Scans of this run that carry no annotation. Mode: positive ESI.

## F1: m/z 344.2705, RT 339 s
85.0257	100
86.0296	4
109.0956	5
144.0985	19
147.1141	4
183.1693	3
261.1741	3
285.1996	15
344.2694	48

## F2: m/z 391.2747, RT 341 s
133.0974	14
145.0968	65
147.1122	20
149.1279	27
159.1122	15
199.1429	28
201.1581	19
213.1581	19
215.1737	21
309.2497	100
310.2528	23
337.2440	22
355.2541	55
356.2581	12

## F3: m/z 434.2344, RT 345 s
109.0972	4
121.0999	4
130.0620	13
133.0966	4
145.0965	6
149.0925	10
157.0981	5
161.1266	5
180.0963	27
194.1120	9
201.1581	4
309.1514	100
310.1534	20
395.2821	4

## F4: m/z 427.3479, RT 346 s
107.0826	7
109.1024	7
121.1013	10
123.1146	6
135.0746	7
135.1133	8
145.0990	13
149.0925	100
150.0929	18
165.0914	6
173.1259	7
175.1051	10
187.1418	7
189.1212	28

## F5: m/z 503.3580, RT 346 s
121.0984	1
133.0978	2
143.0828	1
149.0915	2
151.0719	1
161.1285	2
241.1520	1
276.1902	1
371.2272	3
447.2315	1
483.2806	1
500.3268	9
501.3413	19
503.3581	100

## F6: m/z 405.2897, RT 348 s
133.0957	35
135.1138	23
145.0965	39
147.1125	39
159.1126	80
161.1285	38
173.1276	33
199.1428	38
213.1575	21
337.2435	39
355.2542	34
369.2703	100
370.2747	32
387.2817	24

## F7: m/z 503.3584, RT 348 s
135.0755	3
145.0968	3
147.1086	2
149.0934	3
161.1274	2
213.1592	2
337.2654	3
413.2585	3
500.3274	6
501.3441	16
503.3588	100

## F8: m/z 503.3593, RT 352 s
145.0974	2
147.1133	2
149.0912	2
161.1269	1
165.0844	1
201.1580	2
315.1877	7
316.1876	1
465.2658	1
483.3312	2
500.3255	2
501.2658	2
501.3427	44
503.3585	100

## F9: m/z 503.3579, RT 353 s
93.0654	2
125.0931	3
137.0941	2
151.0708	2
165.0847	2
167.0971	3
187.0299	2
189.1226	2
357.2353	2
485.3469	2
500.3255	4
501.2603	2
501.3427	44
503.3601	100

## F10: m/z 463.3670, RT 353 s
104.1021	10
119.0813	6
135.0753	8
145.0964	7
149.0919	100
149.1258	11
150.0943	15
151.0715	8
165.0858	8
175.1073	12
184.0688	57
189.1237	25
203.1395	11
461.2458	7

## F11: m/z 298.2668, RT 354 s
67.0503	9
79.0515	13
81.0681	28
82.0629	9
91.0513	18
95.0822	22
105.0662	12
107.0827	10
121.0987	17
133.0988	13
250.2473	47
262.2464	16
280.2569	100
281.2615	22

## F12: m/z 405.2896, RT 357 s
119.0819	14
133.0965	17
145.0963	20
147.1124	25
159.1122	18
161.1273	17
199.1422	15
213.1581	25
227.1741	14
275.1946	14
337.2440	14
369.2697	100
370.2728	26
387.2820	12

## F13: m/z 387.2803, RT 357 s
119.0819	16
133.0976	16
145.0969	25
147.1120	17
159.1126	27
185.1278	21
199.1430	28
213.1580	28
227.1371	21
227.1731	19
239.1735	15
254.1961	15
369.2698	100
370.2728	22

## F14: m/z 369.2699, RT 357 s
107.0821	22
119.0817	29
133.0972	30
145.0967	36
147.1123	26
157.0963	19
159.1124	32
161.1275	19
185.1282	31
199.1425	31
211.1426	25
213.1580	37
227.1374	18
369.2699	100

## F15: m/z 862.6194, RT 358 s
299.2508	6
337.2440	5
369.2702	82
370.2737	21
387.2802	100
388.2836	29
405.2901	15
406.2938	4
423.3004	5
440.3264	21
441.3293	6
442.2733	6
445.2818	58
446.2851	7

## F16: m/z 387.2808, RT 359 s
119.0819	23
145.0966	36
147.1125	21
159.1124	29
185.1283	27
199.1428	32
209.1273	20
213.1588	40
227.1381	26
227.1739	23
239.1729	26
254.1964	21
369.2706	100
370.2733	25

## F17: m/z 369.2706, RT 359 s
85.0259	52
107.0819	26
119.0820	41
133.0979	47
145.0985	47
147.1131	35
159.1124	30
161.1274	28
185.1282	35
199.1413	38
211.1439	36
213.1589	53
227.1735	28
369.2702	100

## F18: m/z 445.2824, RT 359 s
105.0666	3
107.0833	5
131.0822	3
135.0775	3
147.1076	3
149.0931	27
150.1017	3
151.0661	5
189.1195	8
231.1284	3
358.2794	3
443.2263	6
443.2686	12
445.2831	100

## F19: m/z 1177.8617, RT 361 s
339.2610	5
357.2714	100
358.2746	27
359.2775	3
375.2815	18
376.2846	5
767.5656	3
785.5760	15
786.5794	8
787.5834	2

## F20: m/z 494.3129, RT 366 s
86.0947	3
104.1045	19
124.9961	6
149.0917	5
151.0725	3
179.0657	19
184.0685	100
185.0722	6
258.1033	3
311.2513	7
476.3000	5
494.3133	16

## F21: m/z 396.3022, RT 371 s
85.0256	77
107.0800	8
121.0974	9
144.0987	21
147.1127	11
159.1128	10
177.1242	6
185.1240	5
217.1902	8
235.1998	6
239.1792	7
255.2013	12
379.3046	8
396.3025	100

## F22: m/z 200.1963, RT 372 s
88.0733	10
102.0892	11
116.1032	4
144.1349	4
200.1957	100

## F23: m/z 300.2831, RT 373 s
79.0524	4
81.0664	8
82.0629	4
83.0838	5
93.0668	7
95.0826	10
109.0996	5
252.2632	47
253.2669	6
262.2453	4
264.2628	43
265.2668	8
282.2732	100
283.2756	15

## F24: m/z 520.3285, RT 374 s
109.0977	5
133.0979	4
151.0709	8
165.0873	4
184.0688	100
185.0717	15
339.2476	5
502.3309	5
517.3340	28
518.3388	11
518.3651	11

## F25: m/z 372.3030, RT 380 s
85.0262	100
86.0284	4
95.0827	6
109.0996	2
129.0726	3
144.0980	15
145.0995	2
147.1138	3
149.0910	4
211.1993	7
313.2319	24
314.2317	3
355.2584	3
372.3034	68

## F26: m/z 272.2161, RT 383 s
71.0836	4
81.0676	7
85.0982	4
90.0522	100
91.0555	4
95.0828	27
109.0980	15
123.1116	3
149.0905	3
183.1699	5

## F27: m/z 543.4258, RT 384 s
90.0528	55
91.0547	3
95.0836	5
109.0980	3
123.1131	2
149.0911	3
151.0726	2
183.1682	8
184.0687	12
272.2158	100
273.2186	12
511.2869	4
511.3290	3
541.3040	5

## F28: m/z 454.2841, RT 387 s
155.0070	4
239.2328	3
282.2719	14
283.2752	4
313.2674	100
314.2704	21
315.2716	2

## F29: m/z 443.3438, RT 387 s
95.0846	5
123.1115	6
133.0963	5
147.1136	5
149.0921	100
150.0962	10
151.0689	4
165.0849	9
179.0672	8
189.1237	24
190.1278	7
203.1380	8
275.1437	7
443.3408	7

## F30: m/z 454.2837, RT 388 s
95.0836	3
98.9817	4
149.0932	2
155.0064	3
216.0598	2
239.2348	3
282.2739	19
283.2790	4
313.2672	100
314.2705	26
315.2701	2
422.3124	2
437.3362	2

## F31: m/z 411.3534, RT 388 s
95.0839	4
147.1153	3
149.0922	100
150.0961	8
161.0936	4
174.0997	9
175.1075	19
176.1130	4
188.1126	4
189.1226	67
190.1273	13
203.1408	10
215.1361	3
411.3536	10

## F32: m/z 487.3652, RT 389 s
95.0824	2
109.0986	2
149.0938	2
225.1546	1
239.2297	2
257.2455	1
277.1740	2
313.2654	25
314.2744	5
438.2801	1
455.2662	3
456.2696	2
485.3126	4
487.3652	100

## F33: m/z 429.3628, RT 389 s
121.0984	3
145.0978	2
149.0920	100
150.0955	14
163.1060	2
174.0997	3
175.1071	10
189.1225	38
190.1270	3
203.1385	7
427.2356	34

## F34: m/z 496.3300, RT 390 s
86.0940	4
104.1041	21
124.9965	8
184.0691	100
185.0719	7
258.1042	2
313.2672	5
478.3173	4
496.3287	16

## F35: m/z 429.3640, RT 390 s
121.0975	3
145.0610	3
149.0930	100
149.1299	5
150.0956	15
173.1257	4
175.1046	11
189.1233	40
190.1277	11
191.1038	3
203.1392	7
393.2553	5
411.3543	3
427.2344	58

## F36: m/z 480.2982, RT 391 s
83.0837	3
95.0833	6
97.0978	4
109.0986	4
121.0984	5
135.1138	6
149.0922	13
165.0858	5
189.1221	3
265.2474	4
308.2873	5
339.2828	100
340.2864	26
341.2889	3

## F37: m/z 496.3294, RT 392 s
86.0941	8
104.1044	19
124.9955	9
149.0905	3
151.0730	2
184.0692	100
185.0718	9
258.1041	5
313.2676	5
314.2641	2
478.3194	4
479.3093	4
496.3304	15

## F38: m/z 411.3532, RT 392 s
121.0982	5
133.0969	3
149.0921	100
150.0952	10
160.0847	3
161.0931	3
163.1065	3
174.1003	10
175.1077	29
176.1112	3
189.1225	84
190.1271	11
203.1372	14
411.3493	6

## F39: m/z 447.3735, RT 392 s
123.1155	3
135.0772	3
135.1158	2
149.0919	100
150.0960	16
165.0884	2
175.1073	13
189.1229	59
190.1266	9
203.1386	10
209.0742	2
217.1529	2
221.0762	2
411.3550	6

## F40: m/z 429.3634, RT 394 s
106.0479	17
116.0309	7
145.0565	33
149.0923	100
150.0961	8
151.0726	20
175.1064	12
189.1225	40
190.1252	7
203.1376	8
233.2171	5
251.2303	14
280.2579	12
397.3046	5

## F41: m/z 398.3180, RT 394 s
83.0840	6
85.0264	80
86.0284	5
121.0991	8
144.0990	26
149.0926	14
311.1825	5
329.1957	6
339.2461	17
345.1883	8
379.3035	13
398.3187	100

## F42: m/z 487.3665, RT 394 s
95.0833	3
98.9808	4
149.0901	4
155.0076	11
173.0172	4
205.1158	3
239.2336	5
313.2668	78
314.2710	15
315.2792	3
484.3332	3
485.2779	5
485.3170	4
487.3652	100

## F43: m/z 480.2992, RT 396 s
95.0826	3
109.0986	2
121.0974	3
149.0914	6
155.0064	4
165.0875	2
173.0175	2
265.2477	4
308.2894	16
309.2918	5
313.2662	4
339.2822	100
340.2852	28
341.2894	3

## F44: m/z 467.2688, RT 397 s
147.1132	4
149.0942	29
175.1084	6
189.1229	25
190.1243	6
313.2687	5
411.3566	6
419.1639	8
427.2735	100
428.2782	20
429.2718	5

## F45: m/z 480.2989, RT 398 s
95.0821	3
98.9813	3
121.0980	2
135.1125	4
149.0916	4
149.1287	3
155.0063	5
216.0580	2
265.2474	5
308.2884	18
309.2925	4
339.2824	100
340.2859	25
341.2860	3

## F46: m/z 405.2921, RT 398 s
145.0977	59
147.1129	18
149.1285	22
159.1131	15
161.1284	14
199.1430	24
201.1595	18
213.1591	20
215.1757	25
309.2510	100
310.2549	27
337.2471	33
355.2556	54
369.2719	22

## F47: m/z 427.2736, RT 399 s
135.0773	1
149.0916	18
150.0948	2
151.0712	1
161.1267	1
165.0894	1
174.0994	1
175.1081	1
189.1235	10
201.1561	1
203.1369	2
311.1834	1
427.2728	100

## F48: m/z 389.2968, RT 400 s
107.0842	34
109.0975	28
121.0973	38
133.0980	46
135.1133	63
147.1125	86
149.1291	32
161.1289	51
175.1458	34
187.1447	28
215.1753	36
261.1804	27
339.2592	27
371.2876	100

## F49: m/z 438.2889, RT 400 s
149.0921	16
150.1001	3
155.0054	10
165.0851	2
266.2790	100
267.2819	24
284.2895	25
285.2911	4
364.2566	8
420.2831	4
438.2840	4

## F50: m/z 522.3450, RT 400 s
86.0949	3
104.1040	24
124.9967	7
184.0690	100
185.0725	6
258.1042	3
339.2805	3
504.3328	6
522.3439	21

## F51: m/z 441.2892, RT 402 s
95.0831	3
109.0986	4
125.0936	3
147.1131	6
149.0918	40
150.0974	4
165.0875	8
189.1242	4
266.2770	14
267.2821	9
411.2416	9
412.2419	5
425.3346	5
441.2883	100

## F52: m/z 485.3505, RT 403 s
149.0905	1
150.0990	1
189.1235	1
321.2728	1
467.3142	1
483.2964	1
483.3385	1
485.3508	100

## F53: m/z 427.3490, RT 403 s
95.0817	3
107.0827	3
109.0998	7
119.0826	4
121.0989	3
133.0967	3
147.1108	3
149.0931	100
150.0958	11
151.0716	5
175.1071	3
175.1433	3
187.1065	3
189.1257	17

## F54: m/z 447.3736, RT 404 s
121.0988	7
127.0370	6
134.0228	11
135.0735	5
149.0923	100
149.1289	7
150.0988	12
151.0710	21
159.1139	6
161.1287	9
165.0852	8
175.1082	13
189.1249	31
205.1171	7

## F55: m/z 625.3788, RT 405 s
165.0875	15
393.9605	2
413.9710	2
427.3487	4
455.9795	3
475.9868	3
477.9801	5
539.9950	13
540.9991	2
558.0038	4
622.0162	100
623.0201	27
625.3802	22

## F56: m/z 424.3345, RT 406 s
81.0683	3
85.0260	60
95.0821	5
119.0828	3
123.1124	3
133.0982	4
137.0916	3
144.0978	14
147.1132	3
149.0932	5
165.0876	5
263.2311	3
355.2101	5
424.3344	100

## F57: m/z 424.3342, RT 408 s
85.0269	66
86.0301	6
95.0841	6
109.0988	8
133.0987	6
135.1133	6
144.0979	18
149.0941	22
161.1286	7
165.0873	6
189.1236	7
337.1960	12
355.2069	7
424.3343	100

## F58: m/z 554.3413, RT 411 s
123.1113	3
126.0183	15
135.0756	2
151.0718	100
152.0764	9
175.1076	5
177.0860	4
189.1205	3
191.1032	19
205.1165	4
279.2652	3
404.2749	4
405.2825	3
429.3299	5

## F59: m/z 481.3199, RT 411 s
149.0919	25
149.1261	3
163.0720	4
165.0867	14
189.1236	4
317.2398	7
339.2850	3
479.2616	5
481.3203	100

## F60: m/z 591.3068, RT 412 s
180.0981	33
181.1000	7
299.1321	4
301.1488	100
302.1526	19
303.1646	13
304.1621	3
442.2198	9
443.2246	3
460.2275	3
466.2233	14
467.2272	6
467.3369	4
589.3644	3

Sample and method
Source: Mus musculus
Mass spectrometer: impact
Method: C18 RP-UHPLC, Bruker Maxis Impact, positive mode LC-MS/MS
